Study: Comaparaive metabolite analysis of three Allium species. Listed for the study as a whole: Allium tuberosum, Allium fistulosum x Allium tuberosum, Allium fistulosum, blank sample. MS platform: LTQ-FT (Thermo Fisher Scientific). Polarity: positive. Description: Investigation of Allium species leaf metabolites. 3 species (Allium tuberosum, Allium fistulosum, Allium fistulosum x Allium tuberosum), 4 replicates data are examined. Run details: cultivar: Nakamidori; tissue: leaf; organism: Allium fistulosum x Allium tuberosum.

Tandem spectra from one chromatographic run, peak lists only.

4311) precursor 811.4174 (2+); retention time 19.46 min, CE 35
[665.999, 22%]
[680.090, 80%]
[681.086, 11%]
[722.661, 18%]
[736.329, 88%]
[736.979, 100%]
[788.122, 25%]
[789.018, 10%]
[793.576, 12%]
[801.747, 11%]
[1065.468, 11%]
[1164.547, 28%]
[1165.599, 19%]
[1221.582, 9%]

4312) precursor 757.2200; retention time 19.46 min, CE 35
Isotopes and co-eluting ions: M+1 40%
[287.071, 70%]
[329.087, 25%]
[415.275, 14%]
[433.131, 28%]
[449.145, 94%]
[491.169, 18%]
[540.625, 10%]
[547.190, 8%]
[577.135, 31%]
[594.984, 100%]
[595.747, 12%]
[611.004, 59%]
[641.226, 25%]
[652.996, 15%]

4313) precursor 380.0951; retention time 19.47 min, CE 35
[209.108, 4%]
[251.072, 37%]
[305.082, 5%]
[311.920, 100%]

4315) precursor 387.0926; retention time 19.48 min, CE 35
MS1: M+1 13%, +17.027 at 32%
[123.124, 5%]
[177.109, 29%]
[207.176, 19%]
[225.114, 44%]
[333.196, 11%]
[350.073, 7%]
[351.120, 56%]
[353.005, 6%]
[353.945, 9%]
[355.900, 7%]
[367.772, 6%]
[369.071, 100%]
[370.953, 7%]
[371.950, 16%]

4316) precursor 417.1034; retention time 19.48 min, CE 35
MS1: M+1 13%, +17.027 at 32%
[255.188, 71%]
[260.983, 60%]
[328.103, 56%]
[329.001, 81%]
[342.926, 93%]
[357.095, 47%]
[359.029, 81%]
[373.333, 61%]
[374.405, 68%]
[397.155, 72%]
[401.135, 100%]
[402.108, 56%]
[403.023, 79%]
[405.418, 89%]

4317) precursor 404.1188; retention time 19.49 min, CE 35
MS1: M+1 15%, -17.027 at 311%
[145.165, 7%]
[177.090, 100%]
[202.155, 11%]
[283.352, 9%]
[290.091, 40%]
[291.194, 87%]
[329.976, 31%]
[331.055, 31%]
[362.124, 39%]
[369.099, 10%]
[376.017, 17%]
[376.920, 14%]
[386.272, 25%]
[387.230, 9%]

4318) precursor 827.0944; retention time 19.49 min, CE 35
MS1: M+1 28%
[405.084, 20%]
[423.002, 35%]
[425.020, 15%]
[440.942, 48%]
[597.038, 21%]
[598.953, 22%]
[614.851, 31%]
[616.876, 42%]
[632.937, 15%]
[634.801, 28%]
[772.761, 26%]
[790.231, 25%]
[790.922, 79%]
[808.785, 100%]

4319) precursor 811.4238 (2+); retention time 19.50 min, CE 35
[666.050, 13%]
[680.086, 40%]
[681.037, 8%]
[722.670, 11%]
[736.580, 100%]
[737.520, 18%]
[787.768, 8%]
[788.527, 13%]
[793.248, 6%]
[802.067, 6%]
[1065.424, 5%]
[1164.556, 16%]
[1165.535, 9%]
[1221.538, 6%]

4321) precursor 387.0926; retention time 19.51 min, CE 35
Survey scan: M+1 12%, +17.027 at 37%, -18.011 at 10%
[149.119, 2%]
[177.105, 12%]
[207.183, 17%]
[225.103, 42%]
[333.220, 9%]
[339.119, 2%]
[340.003, 2%]
[351.229, 47%]
[354.086, 11%]
[355.856, 8%]
[369.064, 100%]
[371.235, 3%]
[372.023, 13%]

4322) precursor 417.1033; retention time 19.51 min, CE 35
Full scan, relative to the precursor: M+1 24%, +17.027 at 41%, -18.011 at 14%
[302.828, 21%]
[328.725, 30%]
[343.338, 22%]
[345.100, 23%]
[359.100, 21%]
[360.018, 30%]
[360.998, 15%]
[371.309, 29%]
[384.940, 30%]
[387.132, 22%]
[388.973, 30%]
[390.200, 24%]
[398.984, 100%]
[401.224, 42%]

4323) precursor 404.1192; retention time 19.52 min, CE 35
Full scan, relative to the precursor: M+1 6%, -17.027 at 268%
[177.129, 99%]
[201.069, 11%]
[202.170, 9%]
[275.998, 8%]
[277.110, 15%]
[289.972, 24%]
[291.121, 100%]
[303.183, 9%]
[319.094, 9%]
[330.113, 38%]
[331.022, 31%]
[362.127, 29%]
[375.992, 19%]
[377.063, 33%]

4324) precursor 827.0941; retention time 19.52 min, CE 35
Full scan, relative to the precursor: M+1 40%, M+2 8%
[405.003, 24%]
[423.024, 40%]
[440.998, 48%]
[596.838, 30%]
[598.956, 18%]
[614.797, 47%]
[616.263, 18%]
[616.885, 50%]
[632.888, 20%]
[634.844, 22%]
[772.737, 31%]
[790.792, 100%]
[808.243, 14%]
[809.002, 94%]

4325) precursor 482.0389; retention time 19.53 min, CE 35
[319.220, 3%]
[378.928, 15%]
[417.840, 3%]
[419.790, 3%]
[422.938, 21%]
[435.879, 4%]
[440.413, 29%]
[441.084, 100%]
[445.977, 8%]
[457.534, 2%]
[463.802, 31%]

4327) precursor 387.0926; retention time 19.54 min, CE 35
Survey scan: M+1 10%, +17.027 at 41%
[177.036, 54%]
[207.213, 18%]
[225.185, 51%]
[333.318, 8%]
[350.002, 7%]
[351.086, 63%]
[353.107, 10%]
[354.018, 24%]
[355.034, 7%]
[355.901, 14%]
[367.957, 10%]
[369.056, 100%]
[371.044, 16%]
[371.988, 31%]

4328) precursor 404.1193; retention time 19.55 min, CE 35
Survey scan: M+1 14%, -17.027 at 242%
[177.110, 100%]
[275.721, 11%]
[277.027, 10%]
[290.027, 37%]
[291.091, 94%]
[304.927, 21%]
[316.110, 8%]
[330.038, 35%]
[331.098, 48%]
[362.090, 34%]
[376.006, 17%]
[376.946, 21%]
[386.108, 12%]
[386.878, 9%]

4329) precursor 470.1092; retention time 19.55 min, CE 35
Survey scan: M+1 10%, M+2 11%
[217.149, 3%]
[219.159, 28%]
[251.028, 8%]
[340.891, 19%]
[348.143, 100%]
[380.099, 97%]
[395.090, 3%]
[412.089, 2%]

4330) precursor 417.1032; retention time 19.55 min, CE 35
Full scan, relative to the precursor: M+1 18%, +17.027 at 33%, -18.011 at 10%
[237.124, 22%]
[254.182, 43%]
[269.152, 22%]
[302.802, 25%]
[328.795, 25%]
[345.310, 31%]
[353.684, 48%]
[358.812, 37%]
[371.189, 33%]
[388.836, 33%]
[396.248, 24%]
[399.178, 100%]
[399.833, 21%]
[407.375, 54%]

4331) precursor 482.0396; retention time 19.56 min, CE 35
[378.963, 10%]
[423.049, 11%]
[435.670, 3%]
[440.861, 100%]
[445.934, 4%]
[458.093, 2%]
[463.225, 2%]
[463.864, 19%]

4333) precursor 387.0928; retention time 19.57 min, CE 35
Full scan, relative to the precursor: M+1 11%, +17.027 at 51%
[155.126, 26%]
[177.102, 11%]
[207.217, 29%]
[225.199, 100%]
[333.271, 5%]
[339.106, 12%]
[340.056, 11%]
[351.098, 74%]
[353.110, 5%]
[353.963, 54%]
[355.787, 36%]
[368.926, 79%]
[371.131, 19%]
[371.978, 74%]

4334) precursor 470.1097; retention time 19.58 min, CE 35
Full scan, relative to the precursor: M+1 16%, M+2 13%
[217.163, 4%]
[219.134, 28%]
[251.030, 9%]
[340.367, 2%]
[341.018, 14%]
[348.071, 100%]
[380.054, 98%]
[412.041, 2%]

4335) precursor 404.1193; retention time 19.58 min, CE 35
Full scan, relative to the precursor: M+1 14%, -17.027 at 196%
[177.090, 87%]
[230.094, 22%]
[277.143, 13%]
[290.199, 66%]
[291.086, 100%]
[319.099, 15%]
[330.093, 49%]
[331.002, 28%]
[348.921, 29%]
[362.066, 15%]
[376.044, 37%]
[376.952, 10%]
[387.339, 9%]
[389.193, 10%]

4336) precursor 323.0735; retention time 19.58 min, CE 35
[105.028, 6%]
[152.056, 49%]
[177.039, 2%]
[193.959, 100%]
[249.149, 4%]
[260.087, 2%]
[306.166, 10%]

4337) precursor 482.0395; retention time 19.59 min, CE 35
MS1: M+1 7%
[319.212, 8%]
[325.179, 2%]
[378.948, 15%]
[396.734, 3%]
[407.719, 2%]
[417.814, 9%]
[422.892, 30%]
[435.930, 11%]
[437.435, 2%]
[440.940, 100%]
[446.008, 11%]
[458.220, 3%]
[463.308, 13%]
[463.981, 46%]

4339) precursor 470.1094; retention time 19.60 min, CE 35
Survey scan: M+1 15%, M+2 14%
[179.081, 2%]
[202.102, 2%]
[217.211, 4%]
[219.087, 30%]
[251.103, 9%]
[340.855, 16%]
[348.075, 95%]
[380.025, 100%]

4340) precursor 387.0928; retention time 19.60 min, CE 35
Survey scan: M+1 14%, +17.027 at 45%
[155.069, 23%]
[177.098, 10%]
[207.129, 28%]
[225.166, 100%]
[339.026, 11%]
[339.958, 15%]
[341.137, 6%]
[350.054, 6%]
[351.038, 69%]
[354.097, 74%]
[355.945, 42%]
[368.840, 100%]
[370.923, 15%]
[371.958, 99%]

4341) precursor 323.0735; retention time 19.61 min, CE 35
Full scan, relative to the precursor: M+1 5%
[105.031, 6%]
[151.966, 47%]
[176.918, 2%]
[193.988, 100%]
[249.115, 6%]
[306.170, 8%]

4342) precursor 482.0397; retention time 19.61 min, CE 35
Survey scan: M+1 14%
[378.924, 9%]
[417.940, 2%]
[422.821, 15%]
[436.044, 3%]
[440.278, 16%]
[440.999, 100%]
[445.979, 2%]
[458.694, 3%]
[463.769, 21%]

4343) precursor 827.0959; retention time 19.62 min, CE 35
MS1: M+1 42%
[404.930, 18%]
[423.087, 33%]
[440.104, 12%]
[440.997, 38%]
[596.867, 20%]
[599.013, 18%]
[614.847, 36%]
[616.711, 44%]
[632.803, 16%]
[634.777, 24%]
[772.815, 34%]
[790.109, 17%]
[790.834, 80%]
[808.696, 100%]

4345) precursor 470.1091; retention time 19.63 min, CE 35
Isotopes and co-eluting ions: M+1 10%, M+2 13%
[179.100, 2%]
[217.099, 4%]
[219.118, 28%]
[251.140, 9%]
[341.013, 17%]
[348.074, 97%]
[380.052, 100%]
[394.963, 2%]
[411.934, 2%]

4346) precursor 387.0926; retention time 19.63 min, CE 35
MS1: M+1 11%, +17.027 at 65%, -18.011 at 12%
[155.148, 9%]
[177.089, 5%]
[207.122, 12%]
[225.136, 46%]
[339.087, 12%]
[340.060, 11%]
[351.072, 67%]
[352.958, 7%]
[353.949, 73%]
[355.774, 36%]
[368.908, 70%]
[370.968, 13%]
[371.911, 100%]
[373.408, 5%]
